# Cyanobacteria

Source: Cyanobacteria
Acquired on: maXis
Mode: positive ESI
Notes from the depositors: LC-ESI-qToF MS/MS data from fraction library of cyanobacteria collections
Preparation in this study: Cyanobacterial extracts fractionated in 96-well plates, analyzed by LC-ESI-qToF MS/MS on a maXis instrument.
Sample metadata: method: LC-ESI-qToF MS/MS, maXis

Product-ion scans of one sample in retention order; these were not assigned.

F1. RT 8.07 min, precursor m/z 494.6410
strong (>30%): 199.1246 237.2161 238.9512 240.2636 281.1498 288.9208 289.1787 324.3252 355.0414 369.3124 377.1793 381.0855 381.8163 429.2537

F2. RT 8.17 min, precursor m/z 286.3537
strong (>30%): 243.2306 244.2337
medium (5-30%): 111.1154 117.0920 145.0966 174.0967 195.0794 225.2181 245.2350 260.8475 261.2415 268.2914 275.0273 284.2925

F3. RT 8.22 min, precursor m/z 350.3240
strong (>30%): 203.1352 213.1701 218.1768 226.9536 231.9061 237.1484 253.9114 287.2035 309.1448 323.1109 332.2544 333.2964 336.3117 347.0500

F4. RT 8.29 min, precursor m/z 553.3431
strong (>30%): 147.1172 198.1209 226.9431 236.1848 250.1524 251.0882 372.9865 377.7137 418.9102 456.4671 486.8755 505.2691 518.3234 545.7643

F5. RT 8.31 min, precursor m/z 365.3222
strong (>30%): 263.1618
medium (5-30%): 123.0408 149.0910 151.0307 179.0706 222.1571 223.1547 237.1391 264.1632 291.1936 337.2030 347.2613 348.2585 363.2506

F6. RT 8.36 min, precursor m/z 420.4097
strong (>30%): 178.1202 192.1352 248.1969 249.2052 250.2104 264.1891 278.2069 290.2082 291.2073 402.3335 403.3394 418.2890
medium (5-30%): 150.0923 338.7658

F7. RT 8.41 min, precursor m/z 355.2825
strong (>30%): 223.1645 232.1306 255.2008 288.9201 308.7427 313.2140 316.7356 325.2188 327.1268 330.8884 335.2920 343.0501 343.2234 353.2530

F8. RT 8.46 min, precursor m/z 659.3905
strong (>30%): 226.9483 260.8303 277.2022 299.1901 347.2613 355.2218 361.0476 365.2695 390.8757 423.1618 442.8511 558.3082 575.0892 616.3189

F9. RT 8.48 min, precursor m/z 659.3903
strong (>30%): 164.1476 217.1107 226.9529 263.1235 341.1389
medium (5-30%): 331.2390 354.2693 430.9160 480.8905 572.2902 589.1142 596.8067 628.3980 657.3361

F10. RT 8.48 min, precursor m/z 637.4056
strong (>30%): 337.0232 393.0844 525.1832 581.2330
medium (5-30%): 129.0616 163.0148 211.0076 239.0583 305.1715 305.2097 422.3123 471.1447 546.8083 582.2403

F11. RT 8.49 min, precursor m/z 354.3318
strong (>30%): 122.0993 196.1778 229.0836 243.1405 277.0959 287.7448 288.2007 293.7105 295.2816 298.1819 311.2054 313.2875 335.2864 336.2930

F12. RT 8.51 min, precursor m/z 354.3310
strong (>30%): 97.0471 167.1348 219.1787 245.2063 258.1250 281.9415 288.9210 289.1079 289.1620 292.1819 322.7682 323.6914 333.1336 335.0871

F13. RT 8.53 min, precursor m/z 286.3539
strong (>30%): 90.9846 137.1343 176.1057 183.0289 207.8545 220.9354 254.1721 257.2465 260.1210 264.1391 265.9406 267.1689 268.3022 283.2698

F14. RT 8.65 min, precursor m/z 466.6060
strong (>30%): 135.0525 150.0771 227.8784 255.1507 260.9245 264.9164 266.1423 294.0941 330.9075 358.1693 395.2927 410.2101 411.5011 463.3389

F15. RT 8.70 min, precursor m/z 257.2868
strong (>30%): 96.0866 101.0638 121.0974 123.1198 125.1309 131.0205 137.1084 139.1070 143.1106 190.1482 201.1840 204.1179 213.1643 219.1933

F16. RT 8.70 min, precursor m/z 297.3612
strong (>30%): 257.2463
medium (5-30%): 97.1007 103.0705 123.1139 125.1317 137.1360 139.1480 141.1591 143.1487 239.2355 258.2492 275.2552 276.2590 295.1917

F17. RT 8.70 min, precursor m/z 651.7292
strong (>30%): 337.3049 338.3092
medium (5-30%): 313.1695 330.1767 335.2205 363.2368 365.2119 395.2197 399.2758 603.4219 607.4247 610.5090 626.4421 627.4661

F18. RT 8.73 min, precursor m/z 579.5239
strong (>30%): 301.2095
medium (5-30%): 302.2105

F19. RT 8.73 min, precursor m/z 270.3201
strong (>30%): 131.9769 135.1187 142.1339 149.1293 155.1463 177.1610 201.0532 223.1201 223.1736 232.0702 235.1791 241.1128 251.1918 252.2370

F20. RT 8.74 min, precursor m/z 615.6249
strong (>30%): 301.2082 302.2136
medium (5-30%): 180.1110 220.1660 262.1743 275.1290 301.8300 333.2387 359.2126 361.1844 571.4726 594.4854 612.3736 613.4083

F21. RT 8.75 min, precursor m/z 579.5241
strong (>30%): 301.2095
medium (5-30%): 302.2122 577.3963
weak (<5%): 212.9819 301.1427 304.2105 310.1789 335.3280 335.7071 379.2663 419.1707 513.3374

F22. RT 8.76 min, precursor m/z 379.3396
strong (>30%): 295.1923 296.1950 313.2022 331.2144 337.3033
medium (5-30%): 144.0889 151.0343 162.9622 237.1675 301.2084 303.2255 332.2181 360.2663 377.3059

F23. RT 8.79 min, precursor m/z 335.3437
strong (>30%): 141.1604 257.2454 275.2523 276.2184 285.2233 294.2314 294.7313 295.1919 303.2307 303.7347 313.2013 314.2064 331.2140
medium (5-30%): 294.3427

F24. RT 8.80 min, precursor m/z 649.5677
strong (>30%): 335.2896 336.2935
medium (5-30%): 225.9382 295.1927 301.2079 313.2060 331.2133 337.3056 363.2484 463.2950 607.4925 607.7134 626.4265 647.4326

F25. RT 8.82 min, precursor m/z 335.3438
strong (>30%): 257.2457 275.2580 276.2119 285.2246 285.7238 294.2289 294.7326 295.1923 303.2365 303.7426 313.2048 317.2192 331.2138
medium (5-30%): 333.2866

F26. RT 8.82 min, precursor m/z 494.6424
strong (>30%): 181.1142 213.9356 214.7602 251.0502 270.1932 277.2163 288.9160 313.2041 340.3101 354.2699 432.2491 460.3060 492.1151 492.3228

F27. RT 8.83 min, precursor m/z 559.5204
strong (>30%): 301.2091
medium (5-30%): 199.1418 235.1031 281.1369 299.8075 302.2157 313.7609 323.2657 432.8733 433.9265 441.3922 445.3353 455.2047 469.3382

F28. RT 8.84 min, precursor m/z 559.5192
strong (>30%): 301.2096 302.2141
medium (5-30%): 235.1277 303.2137 313.1832 433.3733 441.3729
weak (<5%): 154.1492 289.1797 300.7009

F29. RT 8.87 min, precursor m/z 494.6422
strong (>30%): 196.0839 251.1207 491.3106 492.3263
medium (5-30%): 222.9034 235.1305 239.1331 242.2945 285.7273 426.2783 433.2386 438.9450 448.8155 453.2790

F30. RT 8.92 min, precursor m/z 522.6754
strong (>30%): 173.0083 184.8916 188.9705 213.0632 236.1694 279.2148 301.2097 301.8162 313.2053 351.1079 427.3228 443.8876 480.5590 489.3025

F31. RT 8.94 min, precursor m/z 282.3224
strong (>30%): 52.0617 80.9415 93.0697 109.0991 121.9505 135.1131 149.1286 171.1680 207.1526 234.1463 247.2414 251.1674 272.1602 279.7110

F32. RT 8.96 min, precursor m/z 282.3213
strong (>30%): 97.1020 121.0989 131.1005 153.0169 153.1246 157.1160 158.1580 169.0313 201.9460 211.2050 223.0935 248.1541 248.2419 265.1752

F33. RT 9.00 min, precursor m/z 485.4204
strong (>30%): 242.1027 288.9188 310.1749 341.2265 424.1436 438.6817 439.3364 440.1336 465.1884 482.5221 483.2003 483.3329 483.3711 483.5233

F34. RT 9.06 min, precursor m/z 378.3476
strong (>30%): 157.0187 169.0287 200.0302 209.0815 266.2556 292.1990 313.2046 331.2067 333.2608 337.3074 340.2475 340.2732 341.1922 376.3182

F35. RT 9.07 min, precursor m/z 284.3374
strong (>30%): 109.1010 113.0950 125.0950 125.1313 149.1302 153.1229 163.1438 167.1376 168.0316 181.1575 195.1723 247.2372 265.2485 282.2781

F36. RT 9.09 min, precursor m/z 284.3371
strong (>30%): 100.0761 247.2372 282.2776
medium (5-30%): 64.9401 67.0483 109.0989 129.0893 130.0000 158.1356 191.1783 199.2177 268.2926 273.2542 280.3000

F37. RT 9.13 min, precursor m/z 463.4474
strong (>30%): 109.0992 169.1250 193.0861 212.2047 242.2864 310.1096 323.2558 352.7777 385.2713 386.0687 421.3832 435.2346 445.3715 449.3819

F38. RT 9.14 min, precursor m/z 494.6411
strong (>30%): 226.9469 228.0891 288.9195 330.1445 345.2522 358.3205 381.3015 383.2308 407.6953 455.3503 461.3923 475.1956 482.8970 492.3415

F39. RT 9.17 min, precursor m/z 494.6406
strong (>30%): 181.9966 196.9740 207.1322 237.1124 242.2805 243.2844 310.9330 356.8933 365.7152 377.2805 381.2935 422.2037 492.2941 492.5525

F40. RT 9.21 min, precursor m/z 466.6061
strong (>30%): 139.1464 168.1455 178.0942 214.2536 242.2849 275.1960 288.0777 371.2979 420.3257 427.3592 428.2376 443.1887 463.3868 464.3212

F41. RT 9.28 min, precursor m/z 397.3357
strong (>30%): 114.0598 123.9383 126.1326 163.8140 171.9963 264.7341 266.0505 282.2719 345.2197 359.7404 374.2625 378.3016 379.3043 388.2764

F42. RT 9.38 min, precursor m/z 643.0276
strong (>30%): 177.1137 226.9492 259.1112 261.1496 263.1237 264.1363 329.1683 417.3394 456.8372 489.3468 505.7900 506.8559 514.3302 639.9425

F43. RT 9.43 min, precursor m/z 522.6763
strong (>30%): 252.8763 253.1485 281.1737 297.2218 388.8538 389.8389 419.3134 464.5347 467.1765 480.4893 497.7829 498.2365 520.5746 520.8774

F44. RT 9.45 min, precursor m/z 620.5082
strong (>30%): 194.1243 225.1527 241.1041 263.1176 291.2138 304.1414 342.0457 473.1582 584.3827 586.8348 609.4236 617.4291 617.9258 618.4315

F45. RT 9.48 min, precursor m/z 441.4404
strong (>30%): 95.0849 113.0909 145.1013 159.1159 189.1595 207.1754 226.9498 244.9140 306.8859 324.1291 389.7018 409.7711 423.3541 439.3099

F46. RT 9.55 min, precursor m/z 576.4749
strong (>30%): 573.4076 573.4496 574.4518
medium (5-30%): 158.9654 188.1046 226.9504 336.7588 400.2310 446.3239 448.7739 553.0237 565.4015 565.9047 574.3834

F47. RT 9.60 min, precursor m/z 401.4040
strong (>30%): 168.1263 176.1210 183.1171 203.1747 211.1493 238.1146 271.2105 333.7104 339.2159 357.2295 367.2708 383.3272 384.3401 399.2952

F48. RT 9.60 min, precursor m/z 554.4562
strong (>30%): 90.9767 140.9544 228.2019 283.1784 293.1582 327.2198 340.3528 352.8838 454.4857 475.7654 524.3466 535.2216 551.9537 552.3925

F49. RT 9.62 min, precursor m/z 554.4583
strong (>30%): 166.0915 193.1238 219.9178 226.9515 273.0561 472.9055 477.3437 482.8249 507.7060 509.4116 543.3708 551.4451 552.3980 552.4288

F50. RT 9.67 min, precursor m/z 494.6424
strong (>30%): 226.9492 242.2837 492.5486
medium (5-30%): 158.9602 183.1038 270.3134 288.9185 318.7965 356.9063 385.2086 424.8933 473.2037 475.8960 489.8292

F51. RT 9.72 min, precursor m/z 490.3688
strong (>30%): 162.0845 169.0834 193.0885 288.6856 288.9239 290.8878 323.2124 325.1439 326.8399 352.8931 354.3115 357.1493 387.3322 422.2532

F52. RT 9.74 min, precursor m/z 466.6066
strong (>30%): 242.2858 266.0928 284.7250 306.8398 327.2164 352.7910 370.3687 400.2731 400.8029 411.2859 416.1802 429.1793 464.2205 464.3105

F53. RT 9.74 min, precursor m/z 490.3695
strong (>30%): 204.8153 207.0991 209.1100 220.9240 242.2760 268.2986 270.3170 288.9189 289.9203 317.6998 341.1029 352.7985 419.1983 488.5089

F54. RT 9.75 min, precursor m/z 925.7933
strong (>30%): 474.3177
medium (5-30%): 158.9641 392.3151 414.2945 475.3172 922.0147 923.0303
weak (<5%): 465.2158 476.3184

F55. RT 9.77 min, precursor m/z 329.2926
strong (>30%): 285.2736 286.2815
medium (5-30%): 114.1385 149.0908 158.9647 198.9813 227.0462 240.1308 245.8671 268.2585 297.2004 305.2937 327.2263 327.3407

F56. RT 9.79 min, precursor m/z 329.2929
strong (>30%): 109.1030 221.2304 278.8621 285.2808 286.2813 287.9044 326.3352 327.3398
medium (5-30%): 173.1495 267.2681 268.2731 287.3006 289.1789 305.2958

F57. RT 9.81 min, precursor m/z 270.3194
strong (>30%): 60.9937 98.0632 98.1027 100.0122 137.1317 143.8807 149.1345 219.9885 247.0481 251.1599 252.2670 254.8588 268.1843 268.2984

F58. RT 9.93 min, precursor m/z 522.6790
strong (>30%): 184.8905 211.9548 271.3098 286.3195 293.1115 310.8907 317.2109 320.8668 322.8720 388.8519 402.8022 480.5052 490.3196 520.5758

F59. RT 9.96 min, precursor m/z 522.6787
strong (>30%): 184.8889 185.8886 227.0556 250.1003 270.3189 283.0922 320.8628 388.8495 416.3097 450.1737 456.3473 456.8449 506.5145 520.5747

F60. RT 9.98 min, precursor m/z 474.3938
strong (>30%): 103.9839 171.0268 200.9492 229.0210 232.2157 286.2249 329.2398 375.1836 414.2946 419.4023 444.3272 471.3241 472.3210 472.4879
